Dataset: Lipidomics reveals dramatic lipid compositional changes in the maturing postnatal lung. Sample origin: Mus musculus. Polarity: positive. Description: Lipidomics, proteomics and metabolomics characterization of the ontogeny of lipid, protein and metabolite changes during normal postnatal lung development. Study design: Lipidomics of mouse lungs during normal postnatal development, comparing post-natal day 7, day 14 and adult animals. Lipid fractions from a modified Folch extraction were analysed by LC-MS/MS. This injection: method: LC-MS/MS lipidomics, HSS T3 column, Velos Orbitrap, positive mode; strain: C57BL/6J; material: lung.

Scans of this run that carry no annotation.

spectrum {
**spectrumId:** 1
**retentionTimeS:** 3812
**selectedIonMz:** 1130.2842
267.0135: 0.18
281.0408: 0.28
325.0492: 0.13
341.0589: 0.43
355.0606: 0.81
371.1129: 1.00
429.1369: 0.64
445.0722: 0.86
503.1048: 0.16
519.0139: 0.20
}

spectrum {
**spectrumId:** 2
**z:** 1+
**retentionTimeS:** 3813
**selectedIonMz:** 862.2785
207.0490: 0.09
237.0603: 1.00
311.0695: 0.14
355.0767: 0.08
371.0726: 0.10
385.0602: 0.06
445.1387: 0.08
459.2223: 0.06
802.5884: 0.11
803.6183: 0.11
}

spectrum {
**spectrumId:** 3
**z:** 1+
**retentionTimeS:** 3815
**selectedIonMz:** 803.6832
183.9903: 1.00
185.0017: 0.26
185.9886: 0.08
662.6971: 0.11
744.5961: 0.04
785.6903: 0.23
}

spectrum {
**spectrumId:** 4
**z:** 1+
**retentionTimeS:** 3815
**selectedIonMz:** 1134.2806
355.0271: 0.45
356.0977: 0.51
357.0928: 0.91
371.1794: 0.62
373.0883: 0.75
429.1088: 0.61
431.1094: 0.57
445.1544: 0.54
446.1207: 0.44
447.0544: 1.00
}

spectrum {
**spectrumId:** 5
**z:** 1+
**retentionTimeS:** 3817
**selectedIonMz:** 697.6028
108.1436: 0.15
193.9133: 0.16
200.8435: 0.16
311.2919: 0.98
312.2966: 1.00
355.6566: 0.17
396.8010: 0.16
633.6298: 0.22
669.3155: 0.18
}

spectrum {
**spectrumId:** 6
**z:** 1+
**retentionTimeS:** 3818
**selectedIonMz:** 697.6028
311.2729: 1.00
312.2899: 0.39
359.2614: 0.07
411.4488: 0.29
573.6368: 0.15
633.7479: 0.19
661.6273: 0.07
678.9023: 0.23
679.6685: 0.46
680.7003: 0.11
}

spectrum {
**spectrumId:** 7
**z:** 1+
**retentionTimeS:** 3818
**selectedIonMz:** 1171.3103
464.5673: 0.21
518.4298: 0.21
523.4243: 0.49
569.4395: 0.18
571.3909: 0.19
789.8153: 0.19
856.6140: 0.33
1112.0734: 0.23
1112.8734: 1.00
1153.1875: 0.51
}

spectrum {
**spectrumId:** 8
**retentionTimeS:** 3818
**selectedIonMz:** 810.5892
184.0413: 0.87
390.2417: 0.39
392.2581: 0.32
419.3392: 0.15
474.3493: 0.18
629.6554: 0.27
669.6321: 0.67
750.6079: 0.42
751.5576: 1.00
792.5558: 0.26
}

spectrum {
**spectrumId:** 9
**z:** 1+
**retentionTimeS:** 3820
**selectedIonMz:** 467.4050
109.0347: 0.31
123.1141: 0.13
137.0700: 0.09
183.0866: 0.78
184.1821: 0.05
193.1792: 0.04
211.1259: 1.00
212.1114: 0.05
449.3660: 0.04
467.4106: 0.97
}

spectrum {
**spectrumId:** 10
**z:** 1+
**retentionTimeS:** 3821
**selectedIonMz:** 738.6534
184.0876: 0.44
186.0975: 0.29
378.2866: 0.35
433.3604: 0.26
439.5002: 0.29
538.4922: 0.47
597.5172: 0.76
614.6688: 0.67
720.8009: 1.00
721.6818: 0.34
}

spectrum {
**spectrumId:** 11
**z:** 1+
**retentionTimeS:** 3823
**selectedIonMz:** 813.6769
183.9667: 0.74
184.9355: 0.14
652.6981: 1.00
653.5955: 0.03
673.5482: 0.05
796.7294: 0.19
}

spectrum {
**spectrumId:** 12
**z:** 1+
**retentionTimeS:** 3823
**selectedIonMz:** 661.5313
411.3375: 0.06
433.3117: 0.39
439.3495: 0.16
461.3622: 0.98
462.3137: 0.06
467.4154: 0.11
489.3745: 0.59
490.3419: 0.03
661.5222: 1.00
}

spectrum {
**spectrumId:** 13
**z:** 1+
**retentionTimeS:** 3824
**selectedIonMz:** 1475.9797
443.2592: 0.17
602.6147: 0.29
848.7131: 0.28
873.6370: 0.21
874.6307: 0.33
875.4626: 0.58
876.5520: 1.00
877.6898: 0.16
899.5791: 0.19
901.8114: 0.20
}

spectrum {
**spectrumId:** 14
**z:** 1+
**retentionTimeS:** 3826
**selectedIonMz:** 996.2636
237.0428: 1.00
280.9944: 0.06
311.1145: 0.14
355.0481: 0.13
371.0959: 0.10
429.1357: 0.11
445.0880: 0.06
459.1225: 0.07
503.0866: 0.07
607.3010: 0.06
}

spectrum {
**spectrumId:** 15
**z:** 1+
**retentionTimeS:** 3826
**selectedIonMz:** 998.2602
223.0619: 0.06
237.0777: 1.00
238.0781: 0.23
239.0741: 0.17
281.0492: 0.03
311.0970: 0.05
}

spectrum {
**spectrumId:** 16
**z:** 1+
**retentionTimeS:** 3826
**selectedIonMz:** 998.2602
237.0176: 1.00
238.0192: 0.33
239.0996: 0.24
281.0580: 0.09
311.0383: 0.16
313.1200: 0.08
355.1106: 0.10
356.0732: 0.08
371.1013: 0.08
372.2100: 0.09
}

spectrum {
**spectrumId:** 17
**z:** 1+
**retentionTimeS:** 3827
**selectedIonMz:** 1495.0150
706.6499: 0.31
707.6770: 0.32
734.6894: 0.73
735.7334: 0.80
760.6822: 0.73
761.7260: 0.73
789.6351: 0.51
877.4907: 0.49
895.3861: 0.48
896.3822: 1.00
}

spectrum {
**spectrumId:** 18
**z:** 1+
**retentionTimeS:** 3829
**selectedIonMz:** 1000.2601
223.0613: 0.07
237.0776: 1.00
238.0782: 0.42
239.0740: 0.45
336.0673: 0.06
464.3965: 0.06
688.2686: 0.06
731.5613: 0.06
776.6564: 0.06
887.8268: 0.06
}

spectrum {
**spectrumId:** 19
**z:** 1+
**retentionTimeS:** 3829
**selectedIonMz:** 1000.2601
236.9816: 1.00
237.9969: 0.54
239.0652: 0.66
240.0440: 0.15
311.1247: 0.24
355.0674: 0.09
357.0679: 0.12
372.9860: 0.11
430.9991: 0.11
432.1623: 0.11
}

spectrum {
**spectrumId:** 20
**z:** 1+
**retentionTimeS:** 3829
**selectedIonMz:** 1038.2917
355.1032: 0.26
382.2962: 0.24
627.4084: 0.27
706.7134: 0.25
754.5697: 0.29
798.6566: 0.28
848.2739: 0.24
897.6254: 0.32
1021.0260: 1.00
1021.8057: 0.37
}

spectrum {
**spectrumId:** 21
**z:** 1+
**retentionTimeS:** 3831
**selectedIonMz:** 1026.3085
237.0031: 0.12
681.1090: 0.03
755.1836: 0.06
976.6373: 0.14
977.2523: 1.00
}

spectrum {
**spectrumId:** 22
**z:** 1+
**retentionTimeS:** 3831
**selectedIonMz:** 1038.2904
316.3326: 0.24
387.3583: 0.24
413.1746: 0.27
414.3243: 0.23
415.4418: 0.26
685.1122: 0.28
735.7792: 0.22
980.7397: 0.50
1020.0219: 1.00
1020.9541: 0.85
}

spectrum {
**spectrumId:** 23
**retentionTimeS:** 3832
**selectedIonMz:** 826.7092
183.9796: 1.00
646.6439: 0.14
664.7230: 0.05
685.6320: 1.00
767.6201: 0.19
783.5106: 0.05
808.6906: 0.65
}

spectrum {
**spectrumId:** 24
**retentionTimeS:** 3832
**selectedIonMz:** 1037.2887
386.3189: 0.87
387.2016: 0.51
410.2093: 0.55
414.3787: 1.00
415.4521: 0.51
429.2201: 0.30
431.3548: 0.29
857.9650: 0.22
1019.1940: 0.64
1020.0823: 0.95
}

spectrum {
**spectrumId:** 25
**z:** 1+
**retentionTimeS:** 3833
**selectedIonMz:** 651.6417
266.2823: 0.11
267.2858: 0.09
284.2929: 0.21
285.2963: 0.16
302.3032: 0.05
303.3069: 0.03
615.6224: 0.07
633.6330: 1.00
651.6442: 0.05
}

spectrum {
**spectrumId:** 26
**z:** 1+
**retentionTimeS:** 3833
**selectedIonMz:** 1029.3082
107.0749: 0.04
223.0626: 0.08
237.0775: 1.00
238.0777: 0.39
239.0740: 0.21
240.0739: 0.11
375.1829: 0.04
390.3774: 0.04
664.2975: 0.04
834.3813: 0.05
}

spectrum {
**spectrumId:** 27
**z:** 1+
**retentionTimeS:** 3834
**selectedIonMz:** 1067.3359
385.0947: 0.28
440.4606: 0.30
726.2911: 0.28
743.5115: 0.67
787.5526: 0.32
788.9606: 0.43
870.5089: 0.64
953.7988: 0.31
957.3218: 0.51
1048.8983: 1.00
}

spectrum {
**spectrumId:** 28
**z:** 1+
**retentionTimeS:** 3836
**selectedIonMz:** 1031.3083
138.9060: 0.08
220.8415: 0.07
223.0616: 0.12
237.0780: 1.00
238.0779: 0.45
239.0742: 0.57
240.0754: 0.22
789.2039: 0.07
902.1342: 0.07
993.7786: 0.07
}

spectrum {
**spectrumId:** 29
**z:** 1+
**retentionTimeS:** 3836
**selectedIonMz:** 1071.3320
281.1814: 0.65
341.0567: 0.61
342.0437: 0.72
355.1383: 1.00
371.1918: 0.85
372.0711: 0.59
445.1062: 1.00
446.1594: 0.60
503.0754: 0.63
520.1788: 0.88
}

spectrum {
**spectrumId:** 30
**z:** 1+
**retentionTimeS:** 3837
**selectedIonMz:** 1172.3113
402.0084: 0.16
523.3336: 0.22
524.4437: 0.40
567.6490: 0.23
597.4022: 0.16
671.4791: 0.21
679.1180: 0.24
1067.9446: 0.21
1114.9041: 1.00
1115.6040: 0.32
}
